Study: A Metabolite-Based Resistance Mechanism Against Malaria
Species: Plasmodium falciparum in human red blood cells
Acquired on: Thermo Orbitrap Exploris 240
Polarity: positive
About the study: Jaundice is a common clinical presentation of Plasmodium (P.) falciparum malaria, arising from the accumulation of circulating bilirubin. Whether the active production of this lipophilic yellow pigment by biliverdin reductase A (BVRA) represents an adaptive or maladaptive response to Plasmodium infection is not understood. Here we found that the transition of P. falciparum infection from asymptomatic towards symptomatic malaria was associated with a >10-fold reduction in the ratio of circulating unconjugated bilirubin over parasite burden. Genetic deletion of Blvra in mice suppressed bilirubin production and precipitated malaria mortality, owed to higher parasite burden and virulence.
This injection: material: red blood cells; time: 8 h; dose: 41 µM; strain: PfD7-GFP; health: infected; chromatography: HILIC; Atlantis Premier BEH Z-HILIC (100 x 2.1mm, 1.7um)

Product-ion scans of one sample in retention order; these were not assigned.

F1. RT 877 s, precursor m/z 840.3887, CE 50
{110.071, 100}; {127.896, 12}; {129.103, 19}; {133.984, 11}; {140.058, 11}

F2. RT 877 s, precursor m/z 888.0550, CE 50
{110.071, 100}; {169.212, 62}; {176.911, 62}; {555.569, 71}

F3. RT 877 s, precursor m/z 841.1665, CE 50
{553.314, 59}; {654.359, 79}; {767.440, 100}

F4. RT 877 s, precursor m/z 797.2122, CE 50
{654.353, 94}; {728.930, 100}; {773.946, 94}; {778.400, 97}

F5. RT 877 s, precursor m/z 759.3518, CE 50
{481.344, 100}

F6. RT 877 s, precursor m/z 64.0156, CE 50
{51.960, 96}; {54.844, 100}

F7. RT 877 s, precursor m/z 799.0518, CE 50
{516.131, 100}

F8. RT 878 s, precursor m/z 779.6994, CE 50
{402.858, 79}; {412.863, 80}; {418.781, 77}; {454.599, 64}; {516.510, 71};
{521.190, 67}; {566.491, 86}; {601.437, 91}; {640.263, 81}; {642.361, 78};
{644.821, 70}; {653.424, 85}; {675.399, 100}; {677.947, 80}; {706.634, 81};
{722.554, 88}; {742.578, 94}; {769.058, 79}

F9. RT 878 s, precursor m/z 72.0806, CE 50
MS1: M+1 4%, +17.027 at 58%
{55.054, 1}; {72.081, 100}

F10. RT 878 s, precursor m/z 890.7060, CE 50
{608.337, 68}; {654.361, 99}; {767.440, 100}; {768.452, 80}; {772.422, 62}

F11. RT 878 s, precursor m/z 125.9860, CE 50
{51.000, 38}; {84.960, 88}; {91.094, 41}; {108.044, 100}

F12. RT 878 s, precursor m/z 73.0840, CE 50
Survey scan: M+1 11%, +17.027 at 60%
{55.589, 11}; {63.369, 11}; {73.084, 100}

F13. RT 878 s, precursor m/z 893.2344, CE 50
{895.554, 98}; {1777.111, 100}; {2938.534, 96}

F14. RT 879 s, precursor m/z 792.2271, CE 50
{84.044, 77}; {107.993, 61}; {130.050, 85}; {131.993, 89}; {149.965, 48};
{177.034, 75}; {185.038, 100}; {211.021, 67}; {219.024, 64}; {231.042, 99};
{235.021, 98}; {247.020, 87}

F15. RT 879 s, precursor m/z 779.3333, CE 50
{691.207, 100}

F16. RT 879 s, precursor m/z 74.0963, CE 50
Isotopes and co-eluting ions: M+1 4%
{46.065, 10}; {74.096, 100}

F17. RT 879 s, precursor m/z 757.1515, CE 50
{544.840, 100}

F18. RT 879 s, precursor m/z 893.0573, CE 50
{503.558, 100}

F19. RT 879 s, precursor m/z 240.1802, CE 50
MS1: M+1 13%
{75.134, 100}; {113.790, 82}; {120.070, 74}; {128.553, 81}; {131.958, 100};
{155.128, 88}

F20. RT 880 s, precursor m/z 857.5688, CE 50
{402.786, 92}; {435.854, 78}; {459.324, 80}; {485.911, 74}; {487.065, 86};
{567.494, 74}; {569.182, 78}; {653.636, 88}; {688.926, 75}; {731.316, 80};
{749.254, 81}; {815.180, 100}; {823.980, 78}; {837.191, 85}; {842.361, 77}

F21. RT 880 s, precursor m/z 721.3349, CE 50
{84.081, 54}; {86.097, 49}; {110.072, 100}; {120.081, 38}; {173.214, 26};
{484.193, 25}

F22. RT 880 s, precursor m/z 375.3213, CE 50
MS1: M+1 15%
{51.814, 100}; {53.083, 97}; {54.649, 96}; {66.492, 91}; {66.899, 90};
{91.460, 85}; {100.751, 82}; {107.220, 91}; {308.058, 82}; {344.562, 90}

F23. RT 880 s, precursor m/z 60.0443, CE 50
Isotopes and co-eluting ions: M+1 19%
{42.034, 2}; {43.018, 38}; {60.044, 100}

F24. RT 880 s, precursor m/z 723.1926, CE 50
{84.081, 67}; {86.097, 82}; {110.071, 100}; {120.081, 37}; {129.103, 47};
{133.826, 36}; {136.164, 35}; {407.039, 41}

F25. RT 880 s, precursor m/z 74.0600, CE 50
{46.065, 100}; {74.060, 7}

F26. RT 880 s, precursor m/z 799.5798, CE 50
{442.878, 76}; {467.407, 64}; {482.255, 62}; {494.102, 69}; {502.655, 74};
{517.975, 66}; {543.038, 82}; {571.773, 72}; {654.367, 80}; {672.194, 63};
{737.896, 100}

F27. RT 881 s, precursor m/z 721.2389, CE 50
{84.081, 64}; {86.097, 60}; {94.937, 32}; {94.975, 35}; {110.072, 100};
{120.081, 35}; {129.103, 36}; {297.975, 34}

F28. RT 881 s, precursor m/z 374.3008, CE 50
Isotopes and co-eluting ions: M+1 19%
{73.999, 89}; {156.913, 100}; {269.188, 82}; {342.908, 100}

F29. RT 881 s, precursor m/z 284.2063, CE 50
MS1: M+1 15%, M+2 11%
{80.932, 100}; {120.925, 73}; {139.552, 74}; {195.435, 75}; {207.911, 89};
{218.286, 74}

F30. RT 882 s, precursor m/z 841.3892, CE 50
{467.189, 55}; {476.049, 42}; {508.304, 46}; {553.306, 52}; {654.357, 86};
{767.440, 100}; {831.471, 63}

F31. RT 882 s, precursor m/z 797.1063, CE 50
{962.093, 91}; {4337.729, 100}

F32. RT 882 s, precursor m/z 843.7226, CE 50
{500.385, 79}; {654.362, 96}; {841.960, 100}

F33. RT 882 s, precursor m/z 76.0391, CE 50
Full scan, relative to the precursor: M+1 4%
{50.299, 45}; {52.105, 40}; {53.340, 43}; {76.039, 100}

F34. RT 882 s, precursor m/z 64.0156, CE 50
{41.967, 95}; {42.737, 72}; {45.727, 74}; {47.672, 77}; {47.907, 100};
{47.942, 69}; {49.160, 88}; {49.219, 85}; {51.112, 81}; {51.425, 96};
{55.344, 73}; {58.777, 73}; {59.378, 80}; {59.564, 75}; {60.223, 88};
{60.987, 78}; {61.941, 72}; {62.277, 74}

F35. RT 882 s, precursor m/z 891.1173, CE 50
{453.209, 48}; {553.310, 56}; {637.340, 66}; {654.355, 88}; {767.448, 100};
{888.291, 68}

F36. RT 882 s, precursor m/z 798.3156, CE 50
{84.081, 40}; {86.097, 29}; {110.071, 100}; {120.081, 29}; {129.102, 30}

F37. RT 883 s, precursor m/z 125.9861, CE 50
{62.942, 58}; {67.097, 59}; {89.933, 57}; {108.045, 100}

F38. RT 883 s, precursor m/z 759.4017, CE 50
{411.709, 100}; {510.990, 97}

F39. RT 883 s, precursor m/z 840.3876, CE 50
{110.071, 100}; {120.081, 34}; {129.103, 43}; {337.332, 12}; {489.713, 14}

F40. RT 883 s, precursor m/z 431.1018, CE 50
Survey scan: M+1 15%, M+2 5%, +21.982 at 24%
{65.999, 49}; {119.135, 48}; {126.034, 62}; {130.049, 63}; {177.034, 100};
{275.060, 45}; {394.400, 51}

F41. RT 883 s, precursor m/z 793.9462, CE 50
{117.588, 63}; {122.985, 59}; {129.759, 54}; {228.430, 100}

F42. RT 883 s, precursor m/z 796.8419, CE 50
{559.323, 83}; {793.898, 100}

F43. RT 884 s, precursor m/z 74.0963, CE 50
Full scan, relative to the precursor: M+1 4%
{46.065, 10}; {74.096, 100}

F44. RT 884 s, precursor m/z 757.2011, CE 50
{757.080, 100}; {1293.687, 72}; {1364.311, 63}; {5147.560, 69}

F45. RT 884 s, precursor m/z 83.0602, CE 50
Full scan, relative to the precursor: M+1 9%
{42.034, 100}; {83.060, 27}

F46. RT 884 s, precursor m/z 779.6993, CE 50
{508.613, 86}; {765.850, 100}

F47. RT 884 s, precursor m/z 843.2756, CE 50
{641.318, 86}; {764.054, 100}

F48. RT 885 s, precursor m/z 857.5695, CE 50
{626.138, 74}; {832.808, 100}; {842.059, 87}

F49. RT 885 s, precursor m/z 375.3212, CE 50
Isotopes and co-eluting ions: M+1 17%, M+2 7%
{67.293, 94}; {70.108, 94}; {78.881, 95}; {116.029, 100}; {124.196, 89}

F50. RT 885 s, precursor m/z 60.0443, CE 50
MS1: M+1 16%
{42.034, 2}; {43.018, 36}; {60.044, 100}

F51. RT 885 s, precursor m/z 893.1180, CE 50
{638.352, 100}; {767.450, 99}

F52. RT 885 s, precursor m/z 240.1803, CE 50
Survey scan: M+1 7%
{61.386, 64}; {70.226, 68}; {76.157, 71}; {85.346, 73}; {115.385, 73};
{129.122, 67}; {160.885, 70}; {174.937, 73}; {182.676, 77}; {228.429, 100}

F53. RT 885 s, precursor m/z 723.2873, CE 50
{84.081, 94}; {86.096, 66}; {110.071, 100}; {120.081, 36}; {129.102, 51};
{248.116, 38}; {423.800, 36}; {474.892, 34}

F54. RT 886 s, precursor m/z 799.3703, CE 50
{805.613, 83}; {898.546, 95}; {957.873, 100}; {1591.450, 98}; {2309.505, 99}

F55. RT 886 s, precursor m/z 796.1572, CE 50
{84.080, 90}; {86.096, 38}; {110.071, 100}; {129.103, 39}; {601.144, 39};
{638.164, 45}

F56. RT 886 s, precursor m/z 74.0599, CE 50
{46.065, 100}; {74.060, 9}

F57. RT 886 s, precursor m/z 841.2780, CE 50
{553.312, 37}; {654.359, 100}; {726.378, 35}; {767.446, 52}; {772.424, 36};
{805.412, 36}; {807.448, 36}

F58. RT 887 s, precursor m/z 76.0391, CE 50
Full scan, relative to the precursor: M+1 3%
{45.920, 46}; {76.039, 100}

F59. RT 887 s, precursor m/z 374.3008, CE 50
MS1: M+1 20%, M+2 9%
{53.893, 58}; {59.438, 57}; {66.477, 68}; {71.433, 59}; {78.874, 62};
{109.769, 70}; {154.948, 59}; {156.579, 67}; {228.423, 100}

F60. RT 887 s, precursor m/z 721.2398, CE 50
{996.602, 78}; {4188.084, 100}

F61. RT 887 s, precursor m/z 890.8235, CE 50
{400.162, 32}; {553.307, 46}; {600.282, 30}; {654.355, 86}; {767.445, 100};
{768.445, 41}; {772.421, 44}; {835.671, 50}; {836.457, 45}

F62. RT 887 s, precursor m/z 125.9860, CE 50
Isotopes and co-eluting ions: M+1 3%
{49.028, 47}; {59.968, 56}; {84.960, 100}; {108.045, 64}; {113.089, 52}

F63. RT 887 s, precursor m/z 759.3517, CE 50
{547.758, 100}

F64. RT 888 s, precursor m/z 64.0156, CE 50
{48.451, 100}

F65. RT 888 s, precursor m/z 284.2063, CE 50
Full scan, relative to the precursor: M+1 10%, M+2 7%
{98.861, 100}; {102.679, 88}; {123.026, 84}; {159.308, 99}; {215.301, 90}

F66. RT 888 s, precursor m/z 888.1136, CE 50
{95.821, 57}; {110.071, 100}; {214.157, 51}; {228.422, 82}; {253.622, 59};
{521.542, 76}

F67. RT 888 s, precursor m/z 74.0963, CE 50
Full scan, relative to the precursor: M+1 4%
{46.065, 10}; {74.096, 100}

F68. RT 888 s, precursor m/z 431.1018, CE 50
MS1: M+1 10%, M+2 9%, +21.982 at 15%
{74.006, 29}; {84.045, 75}; {85.040, 26}; {112.039, 37}; {126.034, 85};
{130.050, 90}; {131.045, 33}; {177.033, 100}; {185.038, 37}; {231.043, 71};
{237.027, 35}; {302.060, 40}; {339.366, 27}

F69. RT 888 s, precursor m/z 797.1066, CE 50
{405.548, 86}; {546.980, 90}; {580.035, 100}

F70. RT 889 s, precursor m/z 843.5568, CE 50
{401.687, 70}; {407.445, 87}; {416.560, 71}; {420.041, 70}; {455.006, 77};
{461.196, 69}; {466.266, 68}; {561.783, 76}; {566.113, 84}; {654.362, 71};
{675.472, 82}; {733.202, 75}; {743.447, 68}; {775.968, 74}; {779.832, 93};
{784.205, 100}; {822.763, 80}

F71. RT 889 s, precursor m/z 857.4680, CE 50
{789.970, 100}

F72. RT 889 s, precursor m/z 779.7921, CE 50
{405.356, 87}; {414.877, 95}; {421.616, 88}; {442.060, 89}; {466.832, 90};
{493.299, 94}; {502.636, 78}; {517.156, 80}; {550.429, 79}; {550.803, 83};
{610.627, 100}; {619.289, 78}; {627.740, 96}; {651.338, 81}; {669.870, 98};
{708.133, 84}; {729.315, 93}; {756.676, 94}

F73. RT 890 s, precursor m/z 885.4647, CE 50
{110.071, 100}; {120.081, 64}; {129.102, 47}; {470.183, 30}

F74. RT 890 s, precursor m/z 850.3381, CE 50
{106.723, 19}; {110.071, 100}; {120.081, 31}; {226.858, 19}
